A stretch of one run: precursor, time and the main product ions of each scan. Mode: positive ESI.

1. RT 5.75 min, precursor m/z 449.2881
95.0860|2
98.9845|4
99.0808|5
133.0648|4
133.1011|3
134.0682|2
147.1166|2
183.1736|7
271.2053|3
377.2481|3
395.2569|6
413.2667|11
431.2762|15
449.2876|100

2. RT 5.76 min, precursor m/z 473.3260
163.1472|9
165.0908|15
175.1478|10
179.1424|8
187.1479|33
189.1636|18
191.1430|12
201.1637|11
391.2989|15
397.3096|10
409.3097|100
427.3203|64
437.3094|17
455.3172|76

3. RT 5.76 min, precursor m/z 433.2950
81.0703|32
98.9845|15
99.0808|32
133.1012|17
149.0961|18
193.1220|15
351.2664|26
361.2515|22
369.2787|30
375.2516|19
379.2624|39
397.2740|75
415.2832|100
433.2949|82

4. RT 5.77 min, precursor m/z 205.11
75.0447|14
81.0339|9
95.0495|69
97.0650|8
99.0444|81
109.0286|5
113.0599|8
113.9639|8
125.0597|36
127.0753|26
131.9742|6
141.0546|11
155.0700|100
173.0804|12

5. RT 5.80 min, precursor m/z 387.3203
81.0702|3
115.0867|100
116.0707|3
157.0970|3
163.1488|2
327.2322|2
333.2199|2
333.2834|3
341.2478|3
351.2307|9
351.2997|16
369.2423|13
369.3112|39
387.3209|44

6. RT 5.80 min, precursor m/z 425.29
81.0704|24
85.0289|24
95.0860|21
99.0444|47
99.0808|24
125.0600|20
141.0547|32
143.0703|31
155.0701|69
353.2474|46
371.2573|64
389.2680|100
407.2802|56
425.2898|33

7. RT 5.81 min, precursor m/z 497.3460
81.0703|35
95.0859|27
99.0807|47
101.0600|20
113.0605|16
221.1533|20
331.2641|26
333.2427|18
333.2805|32
407.2961|17
425.3058|29
443.3152|62
461.3255|100
479.3363|55

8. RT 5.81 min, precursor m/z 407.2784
81.0704|16
95.0859|16
99.0807|14
107.0859|32
133.1011|12
137.0595|20
149.0959|23
167.1064|16
175.1116|12
275.2012|11
353.2470|32
371.2579|50
389.2692|63
407.2792|100

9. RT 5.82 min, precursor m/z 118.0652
76.9335|5
77.0393|2
94.9440|2
95.0495|45
105.0452|6
115.9643|1
118.0652|100

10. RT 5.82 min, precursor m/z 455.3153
109.1014|14
147.1164|13
161.1324|16
175.1477|24
187.1482|61
189.1635|33
201.1637|29
221.1530|16
233.1535|17
247.1692|16
391.2986|20
409.3090|100
411.3245|55
455.3129|45

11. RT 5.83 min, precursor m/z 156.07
95.0495|34
96.0528|100
97.0651|3
98.0684|9
110.0713|4
113.0556|3
124.0477|4
126.0632|15
127.0755|4
128.0787|29
156.0737|63

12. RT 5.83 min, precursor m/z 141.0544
81.0340|34
85.0653|4
95.0494|2
95.0858|3
100.0760|14
109.0286|100
111.0442|4
113.0599|24
141.0547|22

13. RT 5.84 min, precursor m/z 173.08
81.0340|83
85.0653|24
87.0445|35
95.0495|82
97.0287|52
99.0445|37
109.0287|31
111.0443|31
113.0599|100
127.0755|34
141.0545|61
147.0383|51
155.0703|25
173.0806|68

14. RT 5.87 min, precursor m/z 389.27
99.0445|4
141.0544|4
145.1012|4
147.1167|11
155.0703|4
161.1324|5
165.1276|4
199.0959|7
307.2417|6
325.2520|71
335.2363|11
353.2471|31
371.2575|100
389.2704|30

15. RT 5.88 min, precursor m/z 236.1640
121.0887|18
122.0966|4
134.0963|4
190.1588|100
236.1641|54

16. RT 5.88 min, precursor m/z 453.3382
95.0859|10
155.0702|9
175.1477|9
177.1636|16
187.1478|18
189.1637|18
201.1635|44
203.1790|9
205.1584|100
211.1481|7
247.1696|9
407.3305|75
435.3267|26
453.3376|41

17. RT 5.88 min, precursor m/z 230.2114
184.0965|6
184.2055|4
202.2163|81
212.2006|31
230.2112|100

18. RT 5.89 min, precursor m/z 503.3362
163.1479|13
173.1327|11
175.1482|9
177.1633|9
189.1640|12
191.1429|10
203.1791|100
243.1743|10
393.3158|17
411.3250|31
421.3094|11
439.3199|56
457.3305|83
485.3278|11

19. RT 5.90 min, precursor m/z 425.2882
95.0860|30
99.0444|47
141.0544|38
143.0700|33
155.0701|73
187.1478|33
201.1638|57
203.1789|29
205.1579|29
353.2476|42
371.2578|56
389.2686|100
407.2802|81
425.2904|34

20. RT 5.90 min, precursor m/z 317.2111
105.0703|6
109.0287|6
127.0393|5
141.0549|6
195.1013|6
203.1075|17
217.1221|25
221.1172|99
229.1234|13
235.1325|96
247.1320|31
299.1673|5
299.1991|57
317.2115|100

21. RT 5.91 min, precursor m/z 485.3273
95.0858|8
187.1483|26
189.1636|8
191.1426|9
191.1796|8
203.1799|23
395.3292|8
403.3008|10
421.3097|33
439.3208|100
441.2983|8
449.3038|21
467.3182|43
485.3315|97

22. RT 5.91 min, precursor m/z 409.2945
109.1014|11
119.0855|11
121.1013|8
133.1012|17
139.1116|26
151.1117|15
165.0907|18
189.1635|25
217.1583|14
235.1690|70
355.2630|13
373.2749|15
391.2856|15
409.2949|100

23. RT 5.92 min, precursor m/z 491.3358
81.0704|5
95.0861|5
121.1010|3
149.0963|5
165.0909|100
177.0910|4
191.1062|5
203.1064|7
205.1221|23
409.3102|10
427.3240|14
437.3076|11
455.3157|45
473.3284|26

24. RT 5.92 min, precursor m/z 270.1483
121.0886|14
122.0963|6
131.0490|7
134.0962|3
224.1431|100
270.1485|76

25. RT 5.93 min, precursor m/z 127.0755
81.0341|14
81.0704|7
82.0416|2
84.9601|2
85.0289|2
85.0654|2
95.0495|51
97.0654|12
109.0288|12
109.0652|2
109.1015|2
110.0238|2
112.0522|5
127.0754|100

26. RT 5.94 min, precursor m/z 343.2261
121.0649|100
135.0804|9
135.1167|41
147.0803|11
161.0956|8
163.1479|17
173.0959|9
205.1583|4
267.1737|11
269.1896|65
297.2208|27
307.2046|15
325.2158|36
343.2263|39

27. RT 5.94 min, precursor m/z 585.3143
88.0400|4
89.0603|5
99.0444|4
106.0502|12
133.0858|4
145.0607|57
155.0702|29
173.0210|7
187.0705|5
260.0529|15
326.2681|5
395.2903|17
413.3004|100
585.3229|8

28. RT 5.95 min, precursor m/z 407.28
81.0704|16
95.0859|14
107.0857|18
137.0598|27
149.0960|15
175.1114|14
187.1483|14
201.1640|21
205.1585|59
259.1700|20
353.2467|40
371.2574|38
389.2691|42
407.2800|100

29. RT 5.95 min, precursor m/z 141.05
81.0340|33
85.0654|3
95.0495|3
95.0858|2
100.0760|12
109.0286|100
111.0442|4
113.0599|23

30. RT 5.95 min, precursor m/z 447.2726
149.0959|2
165.0909|37
177.0905|3
191.1060|3
203.1063|3
205.1223|13
365.2473|2
383.2568|2
393.2411|3
401.2239|3
401.2694|2
411.2509|8
429.2613|30
447.2712|100

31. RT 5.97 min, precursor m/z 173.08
81.0340|95
85.0653|23
87.0446|30
95.0495|66
97.0289|49
99.0443|43
109.0286|38
111.0445|31
113.0599|100
115.0391|28
127.0753|41
141.0545|63
155.0703|27
173.0805|72

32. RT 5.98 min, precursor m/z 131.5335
78.9994|2
86.0969|33
87.0045|4
88.0046|100
97.0098|95
106.0148|7
113.9638|5
115.9641|30
116.9724|7

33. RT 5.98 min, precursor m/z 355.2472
103.0393|19
105.0698|10
107.0858|19
109.1014|10
121.1010|11
133.1011|10
149.0960|19
259.2047|18
273.2206|19
301.2156|100
308.8983|35
319.2266|60
331.9158|20
337.2387|36

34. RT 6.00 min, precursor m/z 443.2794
99.0444|8
103.0393|20
159.1170|4
161.1322|5
211.0958|9
251.1793|55
269.1895|100
271.2054|13
287.2000|46
390.2713|8
397.2739|7
407.2525|15
425.2638|50
443.2801|79

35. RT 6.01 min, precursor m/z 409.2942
81.0704|16
109.1016|16
133.1008|18
137.0595|40
151.1114|29
155.0700|22
189.1638|16
223.1694|20
235.1687|46
237.2205|25
355.2626|23
373.2750|30
391.2852|26
409.2956|100

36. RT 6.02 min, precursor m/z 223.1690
81.0703|32
93.0702|41
95.0858|40
107.0856|30
109.1013|41
121.1013|32
135.0806|18
149.0961|24
153.0906|26
163.1481|75
177.1638|25
187.1479|40
205.1595|47
223.1683|100

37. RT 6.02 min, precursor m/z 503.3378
89.0599|39
103.0393|40
133.0859|48
173.1323|45
177.1122|30
191.1430|66
203.1791|85
249.1833|56
421.3088|18
439.3202|100
449.3047|43
457.3300|66
467.3191|70
485.3295|84

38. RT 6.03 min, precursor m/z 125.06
79.0548|12
81.0342|2
81.0704|3
82.0418|15
83.0497|8
95.0497|4
97.0284|7
97.0651|58
107.0494|3
107.0856|2
110.0366|3
125.0598|100

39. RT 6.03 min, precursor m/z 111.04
78.9992|3
81.0340|2
83.0497|5
87.0045|4
88.0047|100
95.0132|3
96.0210|5
97.0098|84
106.0149|7

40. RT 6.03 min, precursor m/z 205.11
75.0446|11
81.0339|11
95.0495|76
97.0287|5
97.0650|10
99.0444|85
113.0600|7
113.9639|14
125.0598|36
127.0753|26
131.9742|7
141.0543|11
155.0701|100
173.0809|12

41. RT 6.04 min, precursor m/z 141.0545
81.0340|32
85.0652|5
95.0495|3
95.0858|2
100.0760|11
109.0286|100
111.0443|4
113.0599|22
141.0546|25

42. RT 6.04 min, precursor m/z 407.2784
81.0704|14
99.0805|10
107.0857|19
113.0963|13
137.0596|13
149.0960|16
175.1119|14
205.1583|14
259.1700|20
273.1849|10
353.2464|30
371.2568|44
389.2679|60
407.2799|100

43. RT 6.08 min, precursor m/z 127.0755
81.0339|21
81.0703|7
84.0449|1
85.0287|2
85.0653|3
95.0494|63
96.0576|2
97.0651|15
99.0444|2
109.0286|14
109.1014|5
110.0236|2
112.0529|4
127.0753|100

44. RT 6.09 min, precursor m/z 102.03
79.0184|100
88.0236|77
97.0288|6

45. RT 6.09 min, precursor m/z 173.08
81.0340|68
85.0653|21
87.0445|21
95.0495|65
97.0287|36
99.0443|45
109.0286|24
111.0442|27
113.0599|100
115.0392|24
127.0753|32
141.0545|53
155.0702|26
173.0806|63

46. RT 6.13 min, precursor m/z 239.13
83.0861|5
89.0601|6
95.0860|5
133.0858|4
137.0596|6
137.0958|4
161.1321|4
165.0546|7
175.1478|4
193.1221|69
203.1427|4
221.1170|100
221.1496|10
239.1273|29

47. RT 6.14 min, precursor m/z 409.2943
81.0704|8
95.0859|8
113.0962|10
133.1013|7
137.0596|20
223.1686|9
243.1742|8
261.1845|26
307.2615|9
349.2731|16
355.2631|17
373.2734|19
391.2841|24
409.2943|100

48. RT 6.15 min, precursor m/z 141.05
81.0340|31
85.0652|3
95.0496|2
95.0858|3
100.0760|13
109.0286|100
111.0443|4
113.0599|23
116.9720|2

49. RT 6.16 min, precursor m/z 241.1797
81.0703|36
93.0703|46
95.0858|47
107.0859|36
109.1015|39
121.1016|36
123.1167|31
135.0802|37
149.0961|34
153.0909|45
163.1478|100
187.1479|78
205.1586|70
223.1691|84

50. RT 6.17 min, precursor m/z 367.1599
75.0448|4
81.0343|4
85.0290|14
95.0495|11
99.0445|17
109.0286|12
125.0598|4
127.0392|8
141.0545|31
155.0702|100
159.0653|13
173.0806|8
191.0912|4
331.1907|4

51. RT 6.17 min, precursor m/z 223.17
81.0704|30
93.0702|62
95.0859|43
107.0857|40
109.1014|35
121.0650|28
121.1012|35
135.0804|39
149.0961|29
153.0907|28
163.1479|100
187.1478|42
205.1585|66
223.1686|85

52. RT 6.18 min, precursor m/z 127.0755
81.0340|18
81.0704|7
85.0287|2
85.0648|2
95.0495|55
97.0288|2
97.0651|11
99.0444|2
109.0285|11
109.0654|2
109.1016|8
110.0240|6
112.0522|2
127.0754|100

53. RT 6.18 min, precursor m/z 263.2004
79.0548|9
81.0704|8
93.0703|13
107.0857|13
109.1012|5
121.1013|36
135.1169|18
147.1164|5
149.1322|6
173.0803|5
181.1221|5
227.1782|5
245.1891|10
263.2002|100

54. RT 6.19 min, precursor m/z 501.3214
89.0603|6
133.0858|3
161.1321|3
175.1484|3
199.1484|3
201.1640|2
245.1533|6
391.3003|3
419.2939|11
437.3061|24
455.3152|12
465.3054|10
483.3085|16
501.3188|100

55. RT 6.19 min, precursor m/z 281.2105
81.0704|9
95.0863|7
107.0858|9
121.1012|24
133.0648|45
133.1011|8
135.1168|15
137.0957|12
147.1164|10
151.1114|8
227.1791|11
245.1903|12
263.2002|100
281.2105|27

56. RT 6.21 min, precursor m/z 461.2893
99.0447|2
103.0394|2
155.0103|2
157.0858|3
159.1165|4
183.0412|6
251.1793|6
269.1896|100
287.2000|73
415.2833|7
425.2586|4
438.1402|2
443.3209|4
461.2882|76

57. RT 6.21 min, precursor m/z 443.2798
99.0444|5
103.0392|5
145.1006|3
211.1476|3
251.1794|10
269.1895|72
281.2247|3
297.2213|8
299.2356|6
379.2597|5
397.2732|88
407.2574|3
425.2666|34
443.2769|100

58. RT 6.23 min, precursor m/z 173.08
81.0340|87
85.0652|27
87.0446|39
95.0496|74
97.0287|44
99.0444|41
109.0287|30
111.0442|28
113.0600|100
127.0755|31
129.0547|30
141.0546|58
155.0703|27
173.0808|72

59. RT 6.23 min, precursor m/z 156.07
95.0496|35
96.0528|100
97.0652|4
98.0684|11
110.0714|4
113.0553|3
124.0476|5
126.0629|16
127.0753|4
128.0788|30
156.0737|67

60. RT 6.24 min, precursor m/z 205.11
75.0445|13
81.0338|11
95.0495|77
97.0652|7
99.0443|81
109.0286|7
113.0597|10
113.9638|15
125.0597|38
127.0752|26
131.9740|7
141.0543|12
155.0701|100
173.0811|12

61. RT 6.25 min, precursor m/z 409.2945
81.0704|15
109.0648|10
109.1013|7
113.0961|9
127.0755|9
137.0596|37
151.1119|7
155.0697|8
243.1737|11
261.1841|30
355.2630|15
373.2737|22
391.2846|30
409.2947|100

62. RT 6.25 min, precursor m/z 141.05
81.0340|29
85.0653|4
95.0857|2
100.0760|13
109.0286|100
111.0443|3
113.0599|21
116.9721|2

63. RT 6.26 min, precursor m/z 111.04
81.0340|2
83.0497|3
87.0043|4
88.0047|100
95.0133|2
96.0210|3
97.0099|84
106.0151|6

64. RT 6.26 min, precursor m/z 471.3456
95.0860|25
121.1011|24
163.1479|23
177.1633|39
187.1483|27
201.1636|45
203.1792|43
205.1584|85
219.1742|24
345.2422|23
407.3311|55
425.3428|66
453.3364|100
471.3445|98

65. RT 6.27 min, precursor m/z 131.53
78.9989|3
86.0969|20
87.0045|3
88.0047|100
97.0099|89
106.0150|8
113.9637|3
115.9642|33
116.9724|6

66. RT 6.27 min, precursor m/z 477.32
79.0549|2
81.0705|2
89.0602|8
133.0862|3
165.0902|2
251.1411|2
290.0013|3
387.2656|2
405.2787|8
423.2895|10
441.2978|23
459.3106|28
460.2835|3
477.3188|100

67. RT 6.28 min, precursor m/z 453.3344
109.1014|22
133.1009|12
155.0701|13
159.1162|11
163.1480|28
175.1481|15
177.1638|24
187.1480|12
189.1631|11
201.1637|36
203.1794|23
215.1796|12
407.3313|17
453.3363|100

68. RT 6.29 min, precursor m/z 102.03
79.0184|100
85.0288|3
88.0236|83
90.0009|2
97.0287|7

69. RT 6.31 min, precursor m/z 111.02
83.0495|4
87.0045|4
88.0046|100
96.0210|3
97.0098|80
106.0150|8

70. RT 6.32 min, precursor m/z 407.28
81.0703|9
93.0702|11
103.0392|10
107.0858|25
109.1016|9
135.1166|9
149.0957|28
233.1517|8
259.1676|11
353.2462|37
361.2723|9
371.2581|67
389.2671|83
407.2788|100

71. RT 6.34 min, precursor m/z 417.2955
106.0501|49
116.0342|5
145.0606|72
163.0711|10
187.0708|5
237.2208|23
266.2472|12
284.2575|15
294.2415|4
312.2526|100
381.2745|19
399.2846|96
417.2938|5

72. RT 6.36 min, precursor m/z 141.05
81.0340|32
85.0653|3
95.0494|2
95.0858|3
98.0368|2
100.0760|18
109.0286|100
111.0443|4
113.0598|21
116.9721|4

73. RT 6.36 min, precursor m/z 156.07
82.0374|4
95.0495|35
96.0528|100
98.0685|10
110.0715|5
113.0555|4
124.0474|2
126.0630|14
127.0754|2
128.0787|25
156.0736|69

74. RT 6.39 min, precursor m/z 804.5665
103.0756|9
117.0911|12
131.0702|100
175.1327|6
189.1118|10
233.1747|3
247.1531|6
305.1949|5
787.5381|3
804.5671|18

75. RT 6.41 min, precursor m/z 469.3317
135.1170|8
173.1320|10
175.1481|11
187.1478|17
189.1638|11
201.1635|20
203.1788|8
221.1533|12
235.1691|7
405.3142|24
423.3251|100
425.3424|9
451.3208|28
469.3318|35

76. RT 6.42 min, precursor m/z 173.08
81.0340|100
87.0446|35
95.0495|77
97.0286|39
99.0444|38
109.0286|35
111.0442|34
113.0599|91
115.0389|28
127.0754|35
129.0546|25
141.0544|63
155.0697|30
173.0810|75

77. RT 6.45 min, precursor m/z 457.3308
95.0862|21
119.0862|22
149.1328|10
165.0909|33
187.1483|21
189.1644|28
191.1427|38
201.1643|19
205.1590|18
381.3148|19
393.3154|72
411.3247|93
439.3221|100
457.3335|45

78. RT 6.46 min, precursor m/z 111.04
83.0495|3
87.0045|3
88.0047|100
96.0209|3
97.0099|91
106.0151|6

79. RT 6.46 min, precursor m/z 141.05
81.0340|32
83.0498|2
85.0652|3
95.0496|2
95.0860|3
100.0760|16
109.0286|100
111.0444|4
113.0599|22
116.9721|3

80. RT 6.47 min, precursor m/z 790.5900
89.0600|5
99.0808|5
101.0965|4
115.0756|10
117.0912|100
131.0704|4
133.0859|5
175.1327|62
233.1744|30
291.2159|9
349.2596|5
407.3012|3
773.5622|9
790.5880|46

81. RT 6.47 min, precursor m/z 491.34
137.0964|9
139.0753|12
149.1325|7
151.0754|10
175.1481|6
177.0909|15
279.2321|11
289.2514|5
299.2361|5
317.2469|17
413.3055|19
437.3044|30
455.3147|100
473.3252|72

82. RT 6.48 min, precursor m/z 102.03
79.0184|100
84.0450|4
88.0236|79
97.0288|3

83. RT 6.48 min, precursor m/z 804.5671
103.0756|11
117.0912|10
131.0703|100
175.1326|6
189.1119|13
233.1744|3
247.1535|7
305.1952|4
787.5397|3
804.5667|17

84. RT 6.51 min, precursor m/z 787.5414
87.0446|3
89.0602|7
103.0757|11
117.0912|11
131.0702|100
133.0860|5
175.1326|5
189.1117|9
247.1538|3
305.1951|2
447.3476|2

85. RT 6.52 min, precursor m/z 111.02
78.9993|3
87.0046|3
88.0047|100
96.0209|2
97.0099|81
106.0151|9

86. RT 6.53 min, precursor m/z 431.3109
106.0501|45
116.0342|5
145.0606|73
163.0711|12
187.0710|7
233.2259|6
251.2367|4
280.2633|19
298.2735|39
308.2580|3
326.2684|100
395.2910|20
413.3009|93
431.3163|3

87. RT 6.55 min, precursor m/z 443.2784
97.0651|12
99.0445|3
109.0651|4
145.1009|2
161.1320|2
165.0905|3
173.1322|9
251.1792|2
269.1895|34
299.2359|2
347.2204|2
397.2724|9
425.2649|7
443.2776|100

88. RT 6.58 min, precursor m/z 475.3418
95.0859|5
137.0962|5
149.1322|5
165.0908|100
177.0908|5
191.1062|7
203.1064|14
205.1220|30
217.1221|5
287.2360|4
411.3300|14
421.3108|10
439.3204|74
457.3316|36

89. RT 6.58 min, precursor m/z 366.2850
77.0604|3
85.1016|7
87.0445|16
89.0601|7
103.0393|16
103.0756|2
107.0708|2
133.0857|3
163.0962|61
191.0909|28
209.1017|100
349.2590|13

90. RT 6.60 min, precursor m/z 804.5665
87.0445|4
89.0601|10
103.0757|8
115.0756|4
117.0911|10
131.0702|100
133.0856|9
175.1327|7
177.1119|3
189.1121|15
247.1533|8
305.1951|4
787.5320|3
804.5651|22

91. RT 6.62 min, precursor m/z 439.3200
87.0447|7
99.0446|23
111.0444|7
125.0598|7
133.0858|25
141.0547|9
155.0700|55
165.0908|92
203.1065|19
205.1223|26
217.1232|28
411.3270|20
421.3074|18
439.3199|100

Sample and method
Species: Homo sapiens
MS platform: Q Exactive
Study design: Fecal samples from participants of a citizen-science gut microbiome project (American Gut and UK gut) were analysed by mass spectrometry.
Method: Q Exactive
Material: feces
Data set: AMG SeedGrant
Tags: fecal, American gut, uk gut
